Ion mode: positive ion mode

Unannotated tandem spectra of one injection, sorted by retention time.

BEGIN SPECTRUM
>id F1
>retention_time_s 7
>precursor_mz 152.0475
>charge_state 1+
Ion m/z,I(rel)
152.048,100.0
59.073,25.6
58.066,15.4
128.020,11.7
100.024,6.9
111.968,5.1
105.003,3.6
84.960,3.2
129.979,1.6
92.950,1.6
129.020,1.6
70.942,1.6
102.948,1.5
146.030,1.4
118.035,1.2
88.952,1.2
113.964,1.2
89.060,1.1
130.017,1.0
101.026,0.9
56.050,0.9
68.983,0.9
107.049,0.8
106.065,0.8
110.008,0.8
106.049,0.7
88.004,0.7
102.055,0.7
END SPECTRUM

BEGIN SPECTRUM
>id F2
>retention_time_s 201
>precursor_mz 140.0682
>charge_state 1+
Ion m/z,I(rel)
140.068,100.0
74.097,58.9
56.965,41.9
116.965,12.0
98.984,6.1
114.089,5.7
116.972,5.4
116.002,3.0
111.969,2.8
129.979,2.5
70.942,2.5
97.992,1.2
80.945,1.0
122.060,1.0
72.937,1.0
100.024,1.0
88.952,0.9
113.964,0.8
75.100,0.6
95.085,0.6
END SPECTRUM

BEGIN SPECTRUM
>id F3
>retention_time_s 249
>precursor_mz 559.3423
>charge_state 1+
Ion m/z,I(rel)
462.268,100.0
337.252,46.6
319.242,29.1
126.022,28.5
480.279,18.6
227.143,17.9
209.132,14.7
208.064,13.4
463.270,12.7
338.257,9.5
199.148,8.9
213.164,8.9
159.117,4.9
227.179,4.6
522.234,4.1
524.241,3.9
145.101,3.1
185.132,3.0
248.095,2.6
115.093,2.4
398.816,2.3
119.086,2.3
161.133,2.2
166.955,2.1
END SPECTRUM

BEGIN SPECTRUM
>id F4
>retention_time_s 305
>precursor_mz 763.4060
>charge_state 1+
Ion m/z,I(rel)
409.163,100.0
377.230,14.4
410.166,10.0
86.097,5.3
70.066,2.9
120.081,2.5
72.081,2.3
129.102,2.2
84.081,2.2
84.045,1.4
378.233,1.4
56.050,1.1
110.071,1.0
END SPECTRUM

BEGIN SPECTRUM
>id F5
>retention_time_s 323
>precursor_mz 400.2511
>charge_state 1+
Ion m/z,I(rel)
382.242,100.0
336.235,64.2
354.246,60.9
95.086,55.2
81.070,55.2
132.011,49.2
87.026,32.1
97.011,30.1
121.101,28.7
109.101,28.1
76.022,23.5
319.209,22.7
69.070,19.7
67.055,19.2
93.070,18.9
83.086,18.7
135.117,12.0
107.085,11.4
137.042,9.9
86.006,9.8
123.117,9.6
147.117,8.0
71.086,7.6
111.081,7.1
135.003,6.8
278.246,6.7
79.054,6.6
97.102,6.5
END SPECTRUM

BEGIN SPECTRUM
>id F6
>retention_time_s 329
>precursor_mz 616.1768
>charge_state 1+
Ion m/z,I(rel)
616.178,100.0
557.164,49.7
498.152,10.2
558.164,8.3
59.050,4.0
539.589,1.9
57.951,1.6
END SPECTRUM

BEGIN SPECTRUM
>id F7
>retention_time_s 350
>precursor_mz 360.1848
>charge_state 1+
Ion m/z,I(rel)
319.158,100.0
301.147,36.2
337.169,30.5
320.162,7.0
56.965,2.7
90.977,2.4
293.993,2.2
302.151,2.2
206.931,2.1
81.070,1.9
287.038,1.8
95.086,1.7
80.881,1.5
END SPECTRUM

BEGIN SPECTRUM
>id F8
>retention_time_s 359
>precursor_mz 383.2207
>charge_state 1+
Ion m/z,I(rel)
383.219,100.0
85.029,19.7
284.910,3.2
193.869,2.8
329.316,2.8
131.995,2.6
END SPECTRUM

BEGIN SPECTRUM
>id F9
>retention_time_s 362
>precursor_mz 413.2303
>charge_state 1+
Ion m/z,I(rel)
413.227,100.0
324.325,16.1
395.399,12.2
72.081,9.4
158.092,9.0
198.223,7.9
90.976,7.7
70.066,7.3
229.911,7.3
88.907,6.0
177.081,6.0
53.003,5.3
56.980,5.1
END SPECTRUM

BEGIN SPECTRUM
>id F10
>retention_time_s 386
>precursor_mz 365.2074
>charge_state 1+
Ion m/z,I(rel)
365.207,100.0
62.982,17.2
347.195,10.6
90.977,4.5
271.282,2.2
80.078,2.0
END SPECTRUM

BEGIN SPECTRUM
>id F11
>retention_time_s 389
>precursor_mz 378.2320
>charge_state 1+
Ion m/z,I(rel)
337.205,100.0
355.216,30.7
319.195,28.3
138.099,5.7
315.148,4.7
76.045,4.3
65.924,3.5
END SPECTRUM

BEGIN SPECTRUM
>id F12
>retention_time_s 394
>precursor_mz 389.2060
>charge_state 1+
Ion m/z,I(rel)
389.206,100.0
62.982,11.4
371.196,5.6
279.096,2.8
251.101,2.0
103.985,1.5
146.922,1.1
END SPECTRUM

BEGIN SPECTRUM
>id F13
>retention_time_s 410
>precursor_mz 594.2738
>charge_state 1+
Ion m/z,I(rel)
465.236,100.0
526.289,75.9
167.980,50.4
466.236,7.2
105.936,5.6
142.143,5.6
471.416,5.5
279.793,4.8
END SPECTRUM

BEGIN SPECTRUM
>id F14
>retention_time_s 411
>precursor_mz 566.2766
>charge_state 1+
Ion m/z,I(rel)
477.230,100.0
226.952,39.2
90.977,36.5
158.964,32.5
520.270,32.4
172.953,27.2
478.233,24.4
228.979,22.8
459.220,9.7
210.968,9.6
341.237,8.0
495.240,6.3
506.847,5.5
215.993,5.0
73.892,4.1
END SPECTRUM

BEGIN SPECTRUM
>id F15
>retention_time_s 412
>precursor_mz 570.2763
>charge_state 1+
Ion m/z,I(rel)
465.236,100.0
483.247,62.7
124.938,23.6
466.237,14.5
90.977,5.1
570.277,4.1
301.742,3.8
529.382,3.7
233.118,3.7
525.349,3.5
462.266,3.3
64.038,2.8
END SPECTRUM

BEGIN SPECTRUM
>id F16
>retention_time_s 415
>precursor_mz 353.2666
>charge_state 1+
Ion m/z,I(rel)
353.267,100.0
80.948,28.6
90.977,19.1
158.965,5.7
103.076,5.2
346.415,3.1
218.176,3.0
115.961,2.9
60.988,2.1
END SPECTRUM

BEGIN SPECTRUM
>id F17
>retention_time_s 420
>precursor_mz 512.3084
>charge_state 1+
Ion m/z,I(rel)
451.256,100.0
167.980,60.0
512.309,42.4
124.937,10.4
452.260,9.6
62.982,8.1
89.060,6.7
133.086,3.9
185.990,1.7
327.202,1.5
90.977,1.3
469.267,1.3
END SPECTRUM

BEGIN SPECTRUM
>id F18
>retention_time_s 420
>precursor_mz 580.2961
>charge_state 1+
Ion m/z,I(rel)
451.256,100.0
512.309,89.5
167.980,70.3
452.261,13.9
513.311,12.2
62.982,6.2
124.938,5.5
317.311,3.3
271.790,3.3
106.024,2.8
129.922,2.8
238.987,2.6
93.878,2.5
101.962,2.4
END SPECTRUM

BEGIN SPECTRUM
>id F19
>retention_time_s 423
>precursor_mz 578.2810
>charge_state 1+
Ion m/z,I(rel)
449.241,100.0
510.294,81.3
167.980,67.9
90.977,21.6
62.982,8.2
124.937,7.3
355.697,7.2
158.965,7.1
175.216,5.8
185.239,5.7
120.847,5.4
159.936,5.0
END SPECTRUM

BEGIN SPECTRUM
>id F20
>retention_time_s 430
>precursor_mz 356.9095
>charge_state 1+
Ion m/z,I(rel)
90.977,100.0
220.935,59.1
288.922,24.0
220.955,2.8
339.346,1.7
264.105,1.6
158.964,1.5
91.116,1.3
51.079,1.1
END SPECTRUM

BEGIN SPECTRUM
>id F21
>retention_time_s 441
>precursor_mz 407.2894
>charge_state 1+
Ion m/z,I(rel)
407.288,100.0
90.977,17.0
135.002,13.2
335.168,5.0
329.023,4.0
315.256,3.9
128.856,3.6
194.802,3.6
382.784,3.5
50.046,2.7
END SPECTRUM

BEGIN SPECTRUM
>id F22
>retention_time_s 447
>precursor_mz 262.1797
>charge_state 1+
Ion m/z,I(rel)
90.977,100.0
262.180,60.6
58.066,15.1
80.948,4.7
70.991,3.5
211.163,3.4
143.120,3.3
57.070,3.1
END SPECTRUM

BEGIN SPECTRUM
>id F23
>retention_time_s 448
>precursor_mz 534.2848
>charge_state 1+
Ion m/z,I(rel)
105.070,100.0
119.049,17.5
249.112,12.3
106.074,9.8
69.034,4.2
90.977,4.1
262.922,3.4
121.065,3.2
516.828,3.0
396.454,2.9
265.162,2.9
83.049,2.9
111.045,2.8
275.098,2.6
312.212,2.5
64.978,2.4
119.042,2.3
89.890,2.0
END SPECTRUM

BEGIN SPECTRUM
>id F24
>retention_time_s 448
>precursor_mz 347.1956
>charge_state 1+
Ion m/z,I(rel)
347.196,100.0
90.977,44.0
80.948,25.4
69.983,4.7
57.071,4.2
202.895,4.0
69.979,3.7
END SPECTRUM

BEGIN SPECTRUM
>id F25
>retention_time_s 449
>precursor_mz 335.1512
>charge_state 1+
Ion m/z,I(rel)
189.006,100.0
225.042,76.9
174.990,60.8
203.022,43.5
157.016,36.9
90.977,34.4
279.089,33.8
169.016,32.9
185.011,27.9
335.152,22.8
223.027,13.6
155.000,12.9
158.964,12.7
243.053,11.2
270.868,10.3
170.996,10.3
131.000,10.2
167.000,10.1
183.032,10.0
140.984,9.0
199.028,8.0
197.010,7.8
227.058,7.1
315.038,6.6
153.020,6.4
197.047,6.0
99.080,5.7
246.795,5.4
END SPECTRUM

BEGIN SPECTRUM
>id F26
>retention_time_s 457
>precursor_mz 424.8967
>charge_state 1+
Ion m/z,I(rel)
90.977,100.0
220.935,61.2
288.922,32.3
368.826,2.9
END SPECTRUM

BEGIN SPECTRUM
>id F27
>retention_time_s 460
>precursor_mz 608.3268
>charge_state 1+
Ion m/z,I(rel)
479.288,100.0
540.340,83.8
167.980,66.8
184.073,25.5
104.107,15.6
541.345,6.4
480.289,5.7
124.937,5.3
62.982,5.3
200.953,4.3
64.978,4.3
597.682,4.0
579.151,3.7
368.050,3.5
119.052,3.2
END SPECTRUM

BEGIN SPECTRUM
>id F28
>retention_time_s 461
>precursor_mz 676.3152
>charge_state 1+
Ion m/z,I(rel)
479.287,100.0
540.341,91.1
167.980,52.8
480.292,9.0
541.340,7.1
184.073,6.7
124.938,6.6
565.178,5.5
652.314,5.0
358.778,4.9
62.982,4.9
454.671,4.8
603.612,4.7
221.981,4.5
END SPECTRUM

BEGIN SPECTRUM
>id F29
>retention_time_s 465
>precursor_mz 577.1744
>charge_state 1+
Ion m/z,I(rel)
373.212,100.0
104.107,34.1
374.216,14.2
90.977,2.9
385.351,2.5
488.679,2.1
168.982,1.9
336.846,1.9
52.079,1.8
117.043,1.7
64.011,1.7
132.029,1.7
END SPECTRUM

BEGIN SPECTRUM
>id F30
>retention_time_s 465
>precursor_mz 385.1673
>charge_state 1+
Ion m/z,I(rel)
189.006,100.0
140.984,44.0
174.990,42.7
169.016,30.0
211.026,28.3
155.001,25.4
167.000,24.9
170.995,24.1
183.031,21.7
186.990,21.1
215.021,20.0
143.000,19.5
209.011,19.4
237.041,18.8
131.000,18.6
157.016,18.3
177.021,17.7
191.000,17.0
185.011,16.7
205.016,15.5
193.016,14.9
385.170,14.5
191.037,14.2
181.016,14.2
197.011,13.6
207.031,12.6
163.005,11.6
203.020,10.8
END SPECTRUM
